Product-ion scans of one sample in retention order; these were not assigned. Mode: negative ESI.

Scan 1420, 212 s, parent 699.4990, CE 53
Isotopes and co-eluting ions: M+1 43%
{"peak_mz": [76.9975,78.9595,79.9578,91.9935,218.1037,279.2356,283.2664,625.6786,675.1184,699.5009], "y": [4,100,9,19,4,5,7,5,5,10]}

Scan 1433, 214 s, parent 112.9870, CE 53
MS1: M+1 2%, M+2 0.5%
{"peak_mz": [68.9958,91.9914,112.9871], "y": [100,3,4]}

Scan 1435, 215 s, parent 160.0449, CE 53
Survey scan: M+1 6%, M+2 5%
{"peak_mz": [60.0961,66.1586,70.4084,72.1894,74.4999,91.9890,91.9942], "y": [44,40,35,35,38,100,57]}

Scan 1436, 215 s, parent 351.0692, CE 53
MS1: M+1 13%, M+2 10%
{"peak_mz": [91.9912,127.0076,128.0372,169.0904,198.1142,218.0298,224.1233,304.3241,351.0708], "y": [67,43,100,45,42,46,39,38,68]}

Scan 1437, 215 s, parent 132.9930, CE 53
{"peak_mz": [68.9959,112.9874], "y": [100,16]}

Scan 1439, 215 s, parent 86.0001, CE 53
{"peak_mz": [53.4659,57.0558,80.4144], "y": [77,77,100]}

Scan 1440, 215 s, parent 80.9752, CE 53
{"peak_mz": [56.4020], "y": [100]}

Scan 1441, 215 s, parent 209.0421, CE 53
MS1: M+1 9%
{"peak_mz": [56.0203,61.9883,85.0752,91.9909,105.9546,198.9318], "y": [6,100,6,42,7,7]}

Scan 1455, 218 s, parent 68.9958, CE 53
{"peak_mz": [69.0096], "y": [100]}

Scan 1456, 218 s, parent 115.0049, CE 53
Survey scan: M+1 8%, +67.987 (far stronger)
{"peak_mz": [51.5659,61.1861,62.1247,66.0428,68.0667,75.4329,91.9910], "y": [49,58,100,91,66,66,86]}

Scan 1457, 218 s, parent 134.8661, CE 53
{"peak_mz": [65.0145,89.0252,92.0262,134.8670], "y": [14,25,26,100]}

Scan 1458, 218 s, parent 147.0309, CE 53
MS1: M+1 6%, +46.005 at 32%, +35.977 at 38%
{"peak_mz": [57.0347,59.0139,74.0249,85.0299,91.9905,122.8420,129.0202], "y": [89,90,100,82,71,64,68]}

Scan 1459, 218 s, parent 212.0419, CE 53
{"peak_mz": [61.9884,84.5885,84.7858,91.9910,110.4254,134.5706], "y": [100,7,9,10,7,8]}

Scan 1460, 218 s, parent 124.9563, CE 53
{"peak_mz": [54.9375,82.0366,91.9918,96.9612], "y": [8,8,73,100]}

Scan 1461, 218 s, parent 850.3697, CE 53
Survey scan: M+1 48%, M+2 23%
{"peak_mz": [79.9578,80.9657,85.9137,91.9886,91.9934,106.9821,124.0090,168.1476,191.8529,192.7853,476.3909,498.2896,739.0298,780.3308], "y": [100,15,3,4,4,11,5,3,3,3,4,71,4,3]}

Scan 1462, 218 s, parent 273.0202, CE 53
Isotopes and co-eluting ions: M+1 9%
{"peak_mz": [68.9959,97.8886,121.9562,205.0226], "y": [100,30,37,31]}

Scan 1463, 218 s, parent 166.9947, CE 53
{"peak_mz": [68.9962,71.7641,83.3637,91.9903], "y": [75,23,24,100]}

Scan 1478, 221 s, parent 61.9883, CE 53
{"peak_mz": [61.9883], "y": [100]}

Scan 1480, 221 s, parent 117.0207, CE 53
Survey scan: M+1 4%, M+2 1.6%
{"peak_mz": [60.8114,64.1476,64.1513,72.9936,75.0093,77.6464,78.2884,80.2750,86.6919,92.1472,93.1460,99.0605], "y": [54,62,56,100,70,64,63,63,58,79,77,66]}

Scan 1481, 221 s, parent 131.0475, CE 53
{"peak_mz": [60.3029,67.9695,81.3996,88.0410,95.4951,118.2282], "y": [9,10,10,100,9,9]}

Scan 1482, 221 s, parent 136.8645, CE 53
{"peak_mz": [63.4672,63.8745,92.2034,96.8393,136.8638], "y": [18,16,22,20,100]}

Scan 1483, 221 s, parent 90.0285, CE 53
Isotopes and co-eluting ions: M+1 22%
{"peak_mz": [63.8152,90.0287], "y": [22,100]}

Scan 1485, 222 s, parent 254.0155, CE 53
{"peak_mz": [51.3235,61.9883,67.0463,96.5717,116.5287,141.6869], "y": [9,100,10,10,11,11]}

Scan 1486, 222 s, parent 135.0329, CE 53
{"peak_mz": [89.0252,92.0263,135.0328], "y": [65,100,54]}

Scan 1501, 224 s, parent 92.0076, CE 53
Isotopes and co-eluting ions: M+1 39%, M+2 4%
{"peak_mz": [55.7964,62.1474,68.0892,73.5412], "y": [93,89,92,100]}

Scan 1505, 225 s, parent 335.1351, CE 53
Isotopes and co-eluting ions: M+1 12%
{"peak_mz": [121.1633,141.9440,242.0423,244.1773], "y": [91,100,95,84]}

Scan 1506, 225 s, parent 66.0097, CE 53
{"peak_mz": [50.2248,50.8945,66.0098], "y": [2,2,100]}

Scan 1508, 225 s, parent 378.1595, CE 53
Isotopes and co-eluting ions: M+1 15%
{"peak_mz": [60.9999,79.9579,91.9917,93.9738,304.1232,307.6976,316.1588,378.1609], "y": [8,100,35,10,19,12,14,13]}

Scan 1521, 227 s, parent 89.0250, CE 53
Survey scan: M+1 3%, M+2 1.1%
{"peak_mz": [71.0139,77.2559,87.0094,89.0251], "y": [3,1,2,100]}

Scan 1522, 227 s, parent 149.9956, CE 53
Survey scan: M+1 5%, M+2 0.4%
{"peak_mz": [67.0277,99.9399,106.0061,110.0932,149.9957], "y": [26,22,26,21,100]}

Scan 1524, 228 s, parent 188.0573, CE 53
{"peak_mz": [51.6636,64.1054,66.5547,72.7249,91.9932,102.0572,167.6130], "y": [20,23,26,23,100,39,26]}

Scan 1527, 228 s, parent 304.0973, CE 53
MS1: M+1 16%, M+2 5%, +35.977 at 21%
{"peak_mz": [64.9087,86.9881,100.9907,239.8091], "y": [71,84,85,100]}

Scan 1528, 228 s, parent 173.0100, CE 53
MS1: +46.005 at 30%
{"peak_mz": [56.9508,57.4409,58.7291,66.3927,68.8361,71.2036,83.6836,83.6917,91.9890,91.9949], "y": [38,38,39,41,41,42,39,43,100,86]}

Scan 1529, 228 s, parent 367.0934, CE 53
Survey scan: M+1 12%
{"peak_mz": [61.9884,68.9960,75.9883,168.1407,201.7668], "y": [63,100,47,47,54]}

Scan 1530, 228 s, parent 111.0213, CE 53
{"peak_mz": [56.8403,60.3139,70.8980,108.8577,111.0215], "y": [68,61,73,74,100]}

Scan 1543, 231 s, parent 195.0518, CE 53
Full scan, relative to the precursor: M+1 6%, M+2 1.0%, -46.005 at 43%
{"peak_mz": [59.0139,71.0142,89.9948,91.9930], "y": [100,54,19,19]}

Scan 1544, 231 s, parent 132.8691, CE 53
{"peak_mz": [59.0595,68.9958,69.6483,83.2106,85.7310,132.8692], "y": [7,71,6,6,7,100]}

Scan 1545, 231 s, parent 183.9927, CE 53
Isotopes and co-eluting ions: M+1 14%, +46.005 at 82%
{"peak_mz": [68.9958,69.9993,91.9915,112.9868,113.9905,123.1639], "y": [100,42,8,9,23,6]}

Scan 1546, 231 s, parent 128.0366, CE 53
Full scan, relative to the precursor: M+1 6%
{"peak_mz": [65.4854,78.7358,80.7617,85.0515,86.6955,87.0627,108.2621,128.0366], "y": [12,15,13,14,20,15,17,100]}

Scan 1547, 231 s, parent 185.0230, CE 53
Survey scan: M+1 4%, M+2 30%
{"peak_mz": [51.9712,59.9009,68.9958,91.9913,101.9618,180.0105], "y": [28,27,100,46,34,35]}

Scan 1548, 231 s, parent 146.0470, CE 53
{"peak_mz": [57.5234,65.0890,67.3528,83.6850,90.4536,92.9057], "y": [85,84,77,98,91,100]}

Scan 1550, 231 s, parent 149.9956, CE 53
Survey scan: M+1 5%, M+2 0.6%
{"peak_mz": [58.0204,58.0347,63.7553,72.7208,78.7993,83.0589,88.2139,111.7131], "y": [90,83,85,100,87,85,91,94]}

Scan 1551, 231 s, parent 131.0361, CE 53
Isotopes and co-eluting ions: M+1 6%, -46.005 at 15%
{"peak_mz": [51.4526,57.5468,61.5490,65.7139,69.6920,88.8916,103.7613,105.6980,113.8388,122.3588,128.8970], "y": [81,82,79,89,84,92,85,93,100,84,92]}

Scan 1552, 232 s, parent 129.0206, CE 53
{"peak_mz": [53.0511,84.9439,95.2718,101.8119], "y": [54,100,65,64]}

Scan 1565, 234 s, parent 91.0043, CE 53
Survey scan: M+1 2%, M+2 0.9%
{"peak_mz": [60.5053,60.6086,63.7071,79.1804,84.4661], "y": [80,85,100,90,82]}

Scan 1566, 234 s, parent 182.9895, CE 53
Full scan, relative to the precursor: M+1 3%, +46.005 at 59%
{"peak_mz": [68.9958,112.9871], "y": [100,24]}

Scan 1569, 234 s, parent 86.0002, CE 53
{"peak_mz": [55.8631,61.2893,71.2868,86.0002], "y": [10,11,11,100]}

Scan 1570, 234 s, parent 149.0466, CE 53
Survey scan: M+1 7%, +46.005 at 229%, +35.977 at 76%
{"peak_mz": [54.1765,56.3398,59.0138,73.2342,76.7556,123.1574,124.1841], "y": [52,48,100,56,64,64,62]}

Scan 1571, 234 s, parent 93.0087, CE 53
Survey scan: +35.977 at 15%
{"peak_mz": [65.0147,65.9988,93.0101], "y": [100,29,80]}

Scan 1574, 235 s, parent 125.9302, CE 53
{"peak_mz": [53.4922,56.5817,99.8242,125.9305], "y": [44,44,51,100]}

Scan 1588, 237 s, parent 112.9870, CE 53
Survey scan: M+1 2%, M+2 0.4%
{"peak_mz": [68.9958,112.9871], "y": [100,4]}

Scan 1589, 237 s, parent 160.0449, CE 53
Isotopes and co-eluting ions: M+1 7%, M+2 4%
{"peak_mz": [58.3607,63.5887,79.7287,140.3876,142.1765], "y": [72,71,84,97,100]}

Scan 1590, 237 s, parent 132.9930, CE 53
{"peak_mz": [54.9815,68.9958,112.9873], "y": [8,100,13]}

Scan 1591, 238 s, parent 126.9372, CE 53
{"peak_mz": [56.5542,66.9114,71.5015,77.6864,82.9466,91.9930,92.1808,94.3989], "y": [14,16,15,16,48,100,17,17]}

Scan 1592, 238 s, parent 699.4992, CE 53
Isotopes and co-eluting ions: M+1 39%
{"peak_mz": [78.9594,91.9899,94.9723,98.9521,171.9452,283.2638,699.5003], "y": [100,6,6,6,7,11,16]}

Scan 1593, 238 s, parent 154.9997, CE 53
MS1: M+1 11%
{"peak_mz": [55.0188,91.9891,91.9944,117.1129], "y": [59,100,86,44]}

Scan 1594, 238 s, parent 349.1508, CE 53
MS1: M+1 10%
{"peak_mz": [72.9075,91.9900,117.8524,205.1123,276.7697], "y": [45,100,58,63,52]}

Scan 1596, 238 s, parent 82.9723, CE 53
{"peak_mz": [51.4161,52.7606,52.9092,52.9630,61.8792,66.3670], "y": [79,71,66,73,100,81]}

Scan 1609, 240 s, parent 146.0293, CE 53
{"peak_mz": [60.9713,70.1072,90.1367,91.9917,139.6098], "y": [84,81,90,100,90]}

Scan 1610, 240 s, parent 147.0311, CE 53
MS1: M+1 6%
{"peak_mz": [57.0345,85.0303,129.0210,147.0318], "y": [53,49,100,36]}

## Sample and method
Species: Mus musculus
Instrument: Thermo Q Exactive Orbitrap
Study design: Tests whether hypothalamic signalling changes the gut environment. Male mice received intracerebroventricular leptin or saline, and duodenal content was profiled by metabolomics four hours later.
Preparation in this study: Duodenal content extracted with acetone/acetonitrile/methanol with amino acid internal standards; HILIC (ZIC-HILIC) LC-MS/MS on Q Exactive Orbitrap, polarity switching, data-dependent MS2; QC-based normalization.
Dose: 3 µg per mouse
Time: 4 h after injection
Material: duodenum intestinal content
Treatment: intracerebroventricular leptin
Project: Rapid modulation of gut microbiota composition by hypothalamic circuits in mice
